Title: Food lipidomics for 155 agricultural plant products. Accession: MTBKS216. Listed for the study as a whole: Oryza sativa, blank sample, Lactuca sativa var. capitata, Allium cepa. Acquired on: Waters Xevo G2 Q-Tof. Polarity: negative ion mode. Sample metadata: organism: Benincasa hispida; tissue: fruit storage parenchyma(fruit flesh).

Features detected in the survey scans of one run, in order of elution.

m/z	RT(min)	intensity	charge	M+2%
142.883	6.72	2.2e2	-	-
221.843	6.72	2.7e2	-	-
121.042	6.72	1.7e2	-	-
842.593	6.72	1.6e2	-	-
187.945	6.73	2.9e2	-	-
122.034	6.73	2.5e2	-	-
1008.777	6.73	2.0e2	-	-
144.881	6.74	3.1e2	-	-
672.474	6.74	2.8e2	-	-
899.688	6.74	2.1e2	-	-
734.458	6.74	1.8e2	-	-
221.847	6.74	2.4e2	-	-
671.459	6.75	4.2e2	-	-
693.460	6.75	4.0e2	-	-
1444.921	6.75	3.1e2	-	-
159.980	6.76	1.9e2	-	-
142.885	6.76	4.7e2	-	-
324.719	6.76	3.2e2	-	-
123.055	6.77	2.0e2	-	-
134.034	6.77	1.8e2	-	-
106.045	6.77	2.1e2	-	-
219.849	6.78	4.4e2	-	-
189.861	6.78	2.9e2	-	-
322.716	6.78	2.7e2	-	-
672.477	6.78	1.8e2	-	-
299.204	6.78	5.4e2	-	-
146.964	6.78	2.2e2	-	-
693.447	6.79	3.7e2	-	-
144.884	6.79	5.3e2	-	-
107.026	6.79	1.8e2	-	-
243.899	6.79	1.7e2	-	-
137.034	6.79	1.7e2	-	-
101.936	6.80	1.9e2	-	-
842.602	6.80	3.6e2	-	-
257.819	6.80	2.2e2	-	-
187.945	6.80	1.9e2	-	-
671.466	6.81	3.5e2	-	-
243.903	6.81	3.0e2	-	-
255.830	6.81	2.6e2	-	-
1034.800	6.82	5.3e2	-	-
189.868	6.82	3.2e2	-	-
123.058	6.82	2.0e2	-	-
162.839	6.82	2.5e2	-	-
121.040	6.82	2.1e2	-	-
101.934	6.84	2.2e2	-	-
1447.936	6.84	2.1e2	-	-
870.641	6.84	1.9e2	-	-
695.469	6.84	3.0e2	-	-
199.807	6.84	2.8e2	-	-
200.861	6.84	2.1e2	-	-
1033.785	6.85	5.4e2	-	-
322.717	6.85	4.0e2	-	-
696.472	6.85	2.5e2	-	-
219.844	6.85	3.6e2	-	-
120.056	6.85	1.6e2	-	-
671.457	6.86	4.1e2	-	-
871.631	6.86	3.4e2	-	-
318.717	6.86	2.7e2	-	-
182.864	6.86	2.1e2	-	-
137.008	6.86	2.0e2	-	-
1443.951	6.87	3.1e2	-	-
199.803	6.87	2.8e2	-	-
146.966	6.87	2.1e2	-	-
134.897	6.87	2.0e2	-	-
116.930	6.87	1.9e2	-	-
243.898	6.87	2.0e2	-	-
693.463	6.87	3.1e2	-	-
121.043	6.87	2.1e2	-	-
734.467	6.87	1.6e2	-	-
299.207	6.88	4.1e2	-	-
144.884	6.89	4.7e2	-	-
671.469	6.89	4.6e2	-	-
159.068	6.89	2.1e2	-	-
669.454	6.89	4.4e2	-	-
130.045	6.89	2.6e2	-	-
221.843	6.89	2.3e2	-	-
124.052	6.90	2.0e2	-	-
324.714	6.90	2.6e2	-	-
134.897	6.90	2.1e2	-	-
1446.937	6.91	4.3e2	-	-
870.603	6.91	4.0e2	-	-
243.904	6.91	2.1e2	-	-
142.885	6.91	4.0e2	-	-
695.459	6.92	3.8e2	-	-
146.965	6.92	3.5e2	-	-
1447.962	6.92	2.4e2	-	-
299.193	6.92	1.9e2	-	-
1445.944	6.93	5.5e2	-	-
320.714	6.93	2.7e2	-	-
221.844	6.95	3.6e2	-	-
146.968	6.96	2.2e2	-	-
694.454	6.96	1.9e2	-	-
696.480	6.96	1.9e2	-	-
320.716	6.96	4.4e2	-	-
732.439	6.97	3.9e2	-	-
671.467	6.97	4.4e2	-	-
187.940	6.97	1.8e2	-	-
324.714	6.97	1.8e2	-	-
243.902	6.98	3.0e2	-	-
1447.946	6.98	2.3e2	-	-
134.040	6.98	1.7e2	-	-
101.935	6.98	2.5e2	-	-
107.027	6.99	2.2e2	-	-
137.009	6.99	1.6e2	-	-
144.884	6.99	5.0e2	-	-
693.444	6.99	3.3e2	-	-
299.202	7.00	4.3e2	-	-
199.806	7.00	4.2e2	-	-
257.818	7.00	2.3e2	-	-
671.476	7.00	4.4e2	1	-
150.066	7.00	1.8e2	-	-
146.964	7.01	3.5e2	-	-
322.709	7.01	3.0e2	-	-
669.453	7.01	4.9e2	-	-
1447.956	7.01	3.3e2	-	-
756.436	7.01	2.7e2	-	-
106.043	7.01	2.4e2	-	-
142.885	7.02	3.8e2	-	-
124.053	7.02	2.0e2	-	-
1446.979	7.02	1.7e2	-	-
695.464	7.02	4.1e2	-	-
148.051	7.02	3.0e2	-	-
870.621	7.03	3.5e2	1	-
913.714	7.03	3.3e2	-	-
182.837	7.03	1.8e2	-	-
255.825	7.04	3.5e2	-	-
136.056	7.04	3.1e2	-	-
1422.934	7.04	2.0e2	-	-
322.718	7.04	3.5e2	-	-
134.894	7.05	1.8e2	-	-
288.755	7.05	1.6e2	-	-
144.877	7.06	3.7e2	-	-
1445.955	7.06	3.4e2	-	-
130.043	7.06	2.1e2	-	-
758.469	7.06	2.0e2	-	-
1447.950	7.06	3.7e2	-	-
696.468	7.06	2.5e2	1	-
144.884	7.07	3.1e2	-	-
134.036	7.07	2.4e2	-	-
320.711	7.07	2.1e2	-	-
694.451	7.07	3.7e2	-	-
322.722	7.07	2.6e2	-	-
299.202	7.07	2.6e2	-	-
162.899	7.07	2.4e2	-	-
693.444	7.08	3.3e2	-	-
221.847	7.08	2.9e2	-	-
159.978	7.08	2.3e2	-	-
871.623	7.08	2.2e2	-	-
124.053	7.08	2.9e2	-	-
148.055	7.08	2.3e2	-	-
134.896	7.09	1.6e2	-	-
146.970	7.09	3.6e2	-	-
257.821	7.09	1.9e2	-	-
669.456	7.09	3.8e2	-	-
123.056	7.09	2.6e2	-	-
136.051	7.09	2.1e2	-	-
162.836	7.09	1.6e2	-	-
324.714	7.10	2.1e2	-	-
320.717	7.11	4.9e2	-	-
318.722	7.11	1.8e2	-	-
126.038	7.11	1.7e2	-	-
693.457	7.11	4.2e2	-	-
299.199	7.11	2.6e2	-	-
160.841	7.12	3.2e2	-	-
669.458	7.12	4.7e2	1	-
219.849	7.12	4.0e2	-	-
691.441	7.12	3.6e2	-	-
795.630	7.12	2.3e2	-	-
146.963	7.12	2.2e2	-	-
148.054	7.12	2.2e2	-	-
137.009	7.12	2.2e2	-	-
101.933	7.12	2.1e2	-	-
144.881	7.12	3.5e2	-	-
124.051	7.13	2.0e2	-	-
794.620	7.13	3.6e2	-	-
1448.972	7.14	3.7e2	-	-
106.041	7.14	2.2e2	-	-
148.049	7.14	1.7e2	-	-
130.044	7.15	1.8e2	-	-
106.044	7.15	1.6e2	-	-
795.614	7.15	2.4e2	-	-
125.036	7.15	1.8e2	-	-
142.883	7.17	4.6e2	-	-
219.850	7.17	3.9e2	-	-
134.897	7.17	2.0e2	-	-
243.904	7.17	3.6e2	-	-
182.838	7.17	2.6e2	-	-
672.484	7.17	1.8e2	-	-
1446.959	7.17	1.7e2	-	-
148.052	7.18	2.5e2	-	-
144.927	7.18	2.3e2	-	-
695.462	7.19	3.4e2	-	-
159.976	7.19	3.0e2	-	-
136.054	7.19	2.0e2	-	-
106.045	7.20	1.9e2	-	-
695.476	7.20	2.4e2	-	-
101.936	7.20	2.4e2	-	-
137.012	7.20	2.2e2	-	-
199.808	7.22	3.1e2	-	-
221.843	7.22	2.6e2	-	-
